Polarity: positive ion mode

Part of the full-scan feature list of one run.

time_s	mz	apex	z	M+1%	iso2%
1042	513.507	6.9e1	-	-	-
1042	910.649	6.2e1	-	-	-
1042	427.395	6.1e1	-	-	-
1042	732.559	5.9e1	-	-	-
1042	998.266	4.9e1	-	-	-
1042	921.716	4.6e1	-	-	-
1042	647.611	1.4e2	-	-	-
1042	668.600	1.4e2	-	-	-
1042	470.449	1.1e2	-	-	-
1042	688.521	1.0e2	-	-	-
1042	541.544	9.8e1	-	-	-
1042	483.376	8.7e1	-	-	-
1042	918.691	7.2e1	-	-	-
1042	612.161	7.0e1	-	-	-
1042	444.351	7.0e1	-	-	-
1042	392.312	6.0e1	-	-	-
1043	553.537	1.6e2	-	-	-
1043	712.611	1.5e2	-	-	-
1043	703.541	1.2e2	-	-	-
1043	459.345	1.1e2	-	-	-
1043	483.461	1.0e2	-	-	-
1043	405.314	1.0e2	-	-	-
1043	429.310	9.5e1	-	-	-
1043	788.616	7.2e1	-	-	-
1043	382.338	6.5e1	-	-	-
1043	623.509	6.3e1	-	-	-
1043	999.268	5.2e1	-	-	-
1043	355.290	4.9e1	-	-	-
1043	689.544	1.1e2	-	-	-
1043	397.340	1.1e2	-	-	-
1043	555.562	9.7e1	-	-	-
1043	611.621	8.7e1	-	-	-
1043	554.448	8.5e1	-	-	-
1043	653.655	7.8e1	-	-	-
1043	582.474	7.8e1	-	-	-
1043	666.563	7.4e1	-	-	-
1043	691.675	7.3e1	-	-	-
1043	398.361	5.8e1	-	-	-
1043	705.695	5.3e1	-	-	-
1044	519.456	1.6e2	-	-	-
1044	701.566	1.1e2	-	-	-
1044	583.468	9.5e1	-	-	-
1044	420.345	8.9e1	-	-	-
1044	744.582	8.7e1	-	-	-
1044	645.497	7.4e1	-	-	-
1044	725.623	7.2e1	-	-	-
1044	472.380	7.1e1	-	-	-
1044	598.617	7.1e1	-	-	-
1044	639.642	6.7e1	-	-	-
1044	934.679	6.6e1	-	-	-
1044	442.430	6.4e1	-	-	-
1044	368.313	6.1e1	-	-	-
1044	511.384	5.4e1	-	-	-
1044	445.316	1.6e2	-	-	-
1044	817.621	1.3e2	-	-	-
1044	422.370	1.2e2	-	-	-
1044	395.336	9.9e1	-	-	-
1044	666.675	9.3e1	-	-	-
1044	456.445	9.0e1	-	-	-
1044	406.328	6.1e1	-	-	-
1045	530.458	1.6e2	-	-	-
1045	543.445	1.4e2	-	-	-
1045	627.538	1.3e2	-	-	-
1045	821.583	1.3e2	-	-	-
1045	473.371	1.2e2	-	-	-
1045	661.615	1.2e2	-	-	-
1045	460.376	1.1e2	-	-	-
1045	434.370	8.0e1	-	-	-
1045	542.561	6.2e1	-	-	-
1045	750.509	6.2e1	-	-	-
1045	751.515	6.0e1	-	-	-
1045	759.591	5.4e1	-	-	-
1045	443.330	1.1e2	-	-	-
1045	380.323	1.0e2	-	-	-
1045	426.398	9.5e1	-	-	-
1045	421.344	9.4e1	-	-	-
1045	541.428	9.0e1	-	-	-
1045	689.655	7.8e1	-	-	-
1045	609.497	7.5e1	-	-	-
1045	743.589	5.0e1	-	-	-
1046	479.425	1.6e2	-	-	-
1046	658.611	1.5e2	-	-	-
1046	462.392	1.4e2	-	-	-
1046	663.635	1.1e2	-	-	-
1046	617.463	1.1e2	-	-	-
1046	423.356	1.0e2	-	-	-
1046	486.392	1.0e2	-	-	-
1046	542.550	8.4e1	-	-	-
1046	433.344	7.8e1	-	-	-
1046	451.393	1.5e2	-	-	-
1046	692.675	1.3e2	-	-	-
1046	655.568	1.1e2	-	-	-
1046	394.334	9.1e1	-	-	-
1046	718.698	8.7e1	-	-	-
1046	514.416	8.4e1	-	-	-
1046	786.625	8.3e1	-	-	-
1046	659.512	7.7e1	-	-	-
1047	682.619	1.2e2	-	-	-
1047	555.555	9.4e1	-	-	-
1047	711.607	8.6e1	-	-	-
1047	754.648	7.6e1	-	-	-
1047	352.301	6.0e1	-	-	-
1047	629.545	1.4e2	-	-	-
1047	836.569	1.3e2	1	57	-
1047	763.508	7.3e1	-	-	-
1047	744.719	5.1e1	-	-	-
1048	753.392	1.2e2	-	-	-
1048	637.628	1.2e2	-	-	-
1048	689.518	1.0e2	-	-	-
1048	489.333	9.7e1	-	-	-
1048	859.590	8.8e1	-	-	-
1048	720.443	8.8e1	-	-	-
1048	845.568	8.4e1	-	-	-
1048	673.633	7.3e1	-	-	-
1048	556.568	7.1e1	-	-	-
1048	619.445	6.0e1	-	-	-
1048	430.327	5.0e1	-	-	-
1048	731.428	1.5e2	-	-	-
1048	553.540	1.5e2	-	-	-
1048	733.540	1.1e2	-	-	-
1048	541.541	1.0e2	-	-	-
1048	540.439	9.3e1	-	-	-
1048	472.371	5.9e1	-	-	-
1048	354.291	5.5e1	-	-	-
1049	676.644	1.6e2	-	-	-
1049	832.226	7.5e1	-	-	-
1049	906.694	5.1e1	-	-	-
1049	623.606	1.5e2	-	-	-
1049	627.530	1.4e2	-	-	-
1049	638.643	1.4e2	-	-	-
1049	585.482	1.4e2	-	-	-
1049	470.458	1.2e2	-	-	-
1049	702.665	1.0e2	1	67	-
1049	710.637	9.5e1	-	-	-
1049	471.363	8.0e1	-	-	-
1049	774.604	4.6e1	-	-	-
1050	654.573	1.6e2	-	-	-
1050	599.515	1.4e2	-	-	-
1050	517.437	1.3e2	-	-	-
1050	627.541	1.3e2	-	-	-
1050	497.473	1.2e2	-	-	-
1050	686.644	1.2e2	-	-	-
1050	436.385	1.2e2	-	-	-
1050	645.489	1.0e2	-	-	-
1050	469.442	9.3e1	-	-	-
1050	420.344	8.6e1	-	-	-
1050	720.674	8.5e1	-	-	-
1050	616.453	8.4e1	-	-	-
1050	500.416	8.2e1	-	-	-
1050	679.680	7.2e1	-	-	-
1050	412.386	7.1e1	-	-	-
1050	745.582	6.1e1	-	-	-
1050	631.565	1.5e2	-	-	-
1050	649.620	1.5e2	-	-	-
1050	397.343	1.2e2	-	-	-
1050	666.672	1.0e2	-	-	-
1050	583.480	9.2e1	-	-	-
1050	405.317	8.3e1	-	-	-
1050	554.443	7.1e1	-	-	-
1050	458.359	5.6e1	-	-	-
1050	382.333	5.3e1	-	-	-
1051	617.564	1.6e2	-	-	-
1051	511.493	1.4e2	-	-	-
1051	598.507	1.4e2	-	-	-
1051	502.426	1.4e2	-	-	-
1051	643.562	1.3e2	-	-	-
1051	661.626	1.1e2	-	-	-
1051	391.285	1.1e2	-	-	-
1051	726.633	1.1e2	-	-	-
1051	447.354	1.0e2	-	-	-
1051	380.328	9.6e1	-	-	-
1051	639.517	7.3e1	-	-	-
1051	624.508	7.1e1	-	-	-
1051	398.355	6.3e1	-	-	-
1051	381.324	6.2e1	-	-	-
1051	499.500	4.8e1	-	-	-
1051	369.319	4.1e1	-	-	-
1051	626.554	1.6e2	-	-	-
1051	698.598	1.5e2	-	-	-
1051	335.277	1.2e2	-	-	-
1051	446.345	9.2e1	-	-	-
1051	425.379	9.0e1	-	-	-
1051	624.523	7.7e1	-	-	-
1051	659.502	7.6e1	-	-	-
1051	717.540	6.5e1	-	-	-
1051	354.285	6.0e1	-	-	-
1052	629.561	1.1e2	-	-	-
1052	474.393	1.1e2	-	-	-
1052	702.677	1.0e2	-	-	-
1052	417.312	9.2e1	-	-	-
1052	705.526	7.1e1	-	-	-
1052	500.515	5.0e1	-	-	-
1052	766.673	4.5e1	-	-	-
1052	678.663	1.4e2	-	-	-
1052	467.424	1.4e2	-	-	-
1052	543.438	1.3e2	-	-	-
1052	631.576	1.3e2	-	-	-
1052	514.423	1.2e2	-	-	-
1052	423.351	9.5e1	-	-	-
1052	716.687	8.8e1	-	-	-
1052	540.426	7.7e1	-	-	-
1052	428.416	6.2e1	-	-	-
1053	476.412	1.6e2	-	-	-
1053	672.614	1.4e2	-	-	-
1053	732.566	1.3e2	-	-	-
1053	675.640	8.2e1	-	-	-
1053	527.530	8.1e1	-	-	-
1053	570.588	7.4e1	-	-	-
1053	651.543	7.3e1	-	-	-
1053	687.639	7.0e1	-	-	-
1053	639.646	6.0e1	-	-	-
1053	728.682	5.9e1	-	-	-
1053	761.572	5.5e1	-	-	-
1053	698.609	1.6e2	-	-	-
1053	685.574	1.3e2	-	-	-
1053	688.654	1.3e2	-	-	-
1053	712.615	1.2e2	-	-	-
1053	335.281	1.1e2	-	-	-
1053	715.598	9.5e1	-	-	-
1053	380.324	8.7e1	-	-	-
1053	790.589	7.7e1	-	-	-
1053	665.669	7.7e1	-	-	-
1053	716.551	5.9e1	-	-	-
1053	525.399	4.9e1	-	-	-
1054	525.504	1.5e2	-	-	-
1054	653.543	9.5e1	-	-	-
1054	420.350	9.0e1	-	-	-
1054	750.630	8.2e1	-	-	-
1054	382.338	5.5e1	-	-	-
1054	428.409	5.3e1	-	-	-
1054	934.697	4.3e1	-	-	-
1054	421.348	1.1e2	-	-	-
1054	379.300	9.3e1	-	-	-
1054	677.652	9.1e1	-	-	-
1054	740.650	8.9e1	-	-	-
1054	456.449	7.9e1	-	-	-
1054	718.694	7.6e1	-	-	-
1054	584.592	7.1e1	-	-	-
1054	354.294	5.7e1	-	-	-
1054	381.315	5.5e1	-	-	-
1055	627.545	1.1e2	-	-	-
1055	409.348	1.0e2	-	-	-
1055	523.848	8.8e1	-	-	-
1055	639.532	8.6e1	-	-	-
1055	747.573	7.4e1	-	-	-
1055	637.522	6.7e1	-	-	-
1055	556.578	6.7e1	-	-	-
1055	442.432	6.6e1	-	-	-
1055	516.444	1.5e2	-	-	-
1055	498.485	1.4e2	-	-	-
1055	733.565	1.0e2	-	-	-
1055	483.456	9.5e1	-	-	-
1055	555.559	9.3e1	-	-	-
1055	722.596	8.6e1	-	-	-
1055	659.613	8.1e1	-	-	-
1055	673.615	8.1e1	-	-	-
1055	497.377	5.8e1	-	-	-
1055	182.192	5.2e1	-	-	-
1055	384.352	4.9e1	-	-	-
1056	690.662	1.5e2	-	-	-
1056	626.540	1.3e2	-	-	-
1056	422.365	1.1e2	-	-	-
1056	470.459	1.1e2	-	-	-
1056	689.648	9.7e1	-	-	-
1056	651.638	9.6e1	-	-	-
1056	610.181	5.3e1	-	-	-
1056	519.452	1.6e2	-	-	-
1056	612.529	1.4e2	-	-	-
1056	541.538	8.9e1	-	-	-
1056	754.663	6.9e1	-	-	-
1056	145.990	6.7e1	-	-	-
1056	581.456	6.6e1	-	-	-
1056	626.641	6.3e1	-	-	-
1056	773.615	5.7e1	-	-	-
1056	673.512	4.2e1	-	-	-
1056	750.509	3.9e1	-	-	-
1057	777.218	1.5e2	-	-	-
1057	778.213	1.2e2	-	-	-
1057	682.608	1.1e2	-	-	-
1057	313.235	1.0e2	-	-	-
1057	781.182	8.8e1	-	-	-
1057	751.506	7.0e1	-	-	-
1057	511.394	6.3e1	-	-	-
1057	612.637	6.3e1	-	-	-
1057	402.292	6.3e1	-	-	-
1057	791.230	6.0e1	-	-	-
1057	514.526	5.9e1	-	-	-
1057	229.143	5.4e1	-	-	-
1057	633.594	1.5e2	-	-	-
1057	652.653	1.3e2	1	51	-
1057	641.550	1.3e2	-	-	-
1057	273.168	1.2e2	-	-	-
1057	102.091	8.1e1	-	-	-
1057	720.698	7.1e1	-	-	-
1057	734.719	4.2e1	-	-	-
1058	609.590	1.6e2	-	-	-
1058	680.644	1.4e2	-	-	-
1058	443.332	1.3e2	-	-	-
1058	429.317	1.2e2	-	-	-
1058	533.360	1.1e2	-	-	-
1058	716.678	1.0e2	-	-	-
1058	663.462	8.5e1	-	-	-
1058	547.375	7.3e1	-	-	-
1058	455.347	7.3e1	-	-	-
1058	577.402	8.8e1	-	-	-
1058	749.531	5.8e1	-	-	-
1059	569.470	1.2e2	-	-	-
1059	500.412	9.8e1	-	-	-
1059	446.344	9.3e1	-	-	-
1059	456.441	8.7e1	-	-	-
1059	675.650	7.6e1	-	-	-
1059	471.366	6.8e1	-	-	-
1059	722.480	4.5e1	-	-	-
1059	627.530	1.4e2	-	-	-
1059	696.624	1.1e2	-	-	-
1059	702.666	1.1e2	-	-	-
1059	732.556	1.1e2	-	-	-
1059	415.298	1.1e2	-	-	-
1059	555.444	8.9e1	-	-	-
1059	677.655	8.7e1	-	-	-
1059	717.565	7.4e1	-	-	-
1059	683.601	7.1e1	-	-	-
1060	539.517	1.5e2	-	-	-
1060	498.492	1.4e2	1	38	-
1060	688.653	1.4e2	1	50	-
1060	559.482	1.4e2	-	-	-
1060	668.584	1.4e2	-	-	-
1060	462.398	1.3e2	-	-	-
1060	655.558	1.1e2	-	-	-
1060	610.501	1.0e2	-	-	-
1060	703.533	9.1e1	-	-	-
1060	368.309	6.7e1	-	-	-
1060	653.668	6.1e1	-	-	-
1060	752.661	5.6e1	-	-	-
1060	723.467	4.8e1	-	-	-
1060	373.233	3.9e1	-	-	-
1060	672.613	1.6e2	-	-	-
1060	453.408	1.3e2	-	-	-
1060	641.539	1.3e2	-	-	-
1060	647.615	1.3e2	-	-	-
1060	435.363	1.1e2	-	-	-
1060	420.349	9.1e1	-	-	-
1060	587.358	7.3e1	-	-	-
1061	503.416	1.6e2	-	-	-
1061	511.494	1.2e2	-	-	-
1061	448.381	1.1e2	-	-	-
1061	541.434	1.1e2	-	-	-
1061	471.358	7.5e1	-	-	-
1061	322.295	7.5e1	-	-	-
1061	716.548	6.8e1	-	-	-
1061	623.495	6.3e1	-	-	-
1061	371.272	6.0e1	-	-	-
1061	712.630	1.3e2	-	-	-
1061	436.383	1.2e2	-	-	-
1061	732.574	1.2e2	-	-	-
1061	583.479	1.1e2	-	-	-
1061	540.436	1.0e2	-	-	-
1061	412.380	7.4e1	-	-	-
1061	398.364	6.8e1	-	-	-
1061	322.290	5.8e1	-	-	-
1062	638.640	1.6e2	-	-	-
1062	568.462	8.3e1	-	-	-
1062	659.502	8.1e1	-	-	-
1062	523.847	7.3e1	-	-	-
1062	631.570	1.5e2	-	-	-
1062	447.360	1.2e2	-	-	-
1062	437.376	1.1e2	-	-	-
1062	432.350	7.5e1	-	-	-
1062	612.627	6.8e1	-	-	-
1062	428.413	6.3e1	-	-	-
1062	383.328	6.0e1	-	-	-
1063	451.394	1.4e2	-	-	-
1063	637.630	1.2e2	-	-	-
1063	497.472	1.2e2	-	-	-
1063	704.684	1.1e2	-	-	-
1063	625.518	9.9e1	-	-	-
1063	616.454	8.9e1	-	-	-
1063	787.603	6.3e1	-	-	-
1063	514.527	5.5e1	-	-	-
1063	658.503	1.5e2	-	-	-
1063	702.537	1.4e2	-	-	-
1063	649.626	1.2e2	-	-	-
1063	498.496	1.2e2	-	-	-
1063	569.569	1.1e2	-	-	-
1063	514.427	1.1e2	-	-	-
1063	581.463	8.1e1	-	-	-
1063	539.432	7.4e1	-	-	-
1063	694.709	7.2e1	-	-	-
1063	703.675	6.7e1	-	-	-
1063	745.570	6.5e1	-	-	-
1063	442.427	6.5e1	-	-	-
1063	432.345	5.9e1	-	-	-
1063	969.618	5.3e1	-	-	-
1063	830.649	4.2e1	-	-	-
1064	525.509	1.6e2	-	-	-
1064	545.467	1.6e2	-	-	-
1064	488.410	1.3e2	-	-	-
1064	541.432	1.1e2	-	-	-
1064	611.622	1.1e2	-	-	-
1064	434.369	8.8e1	-	-	-
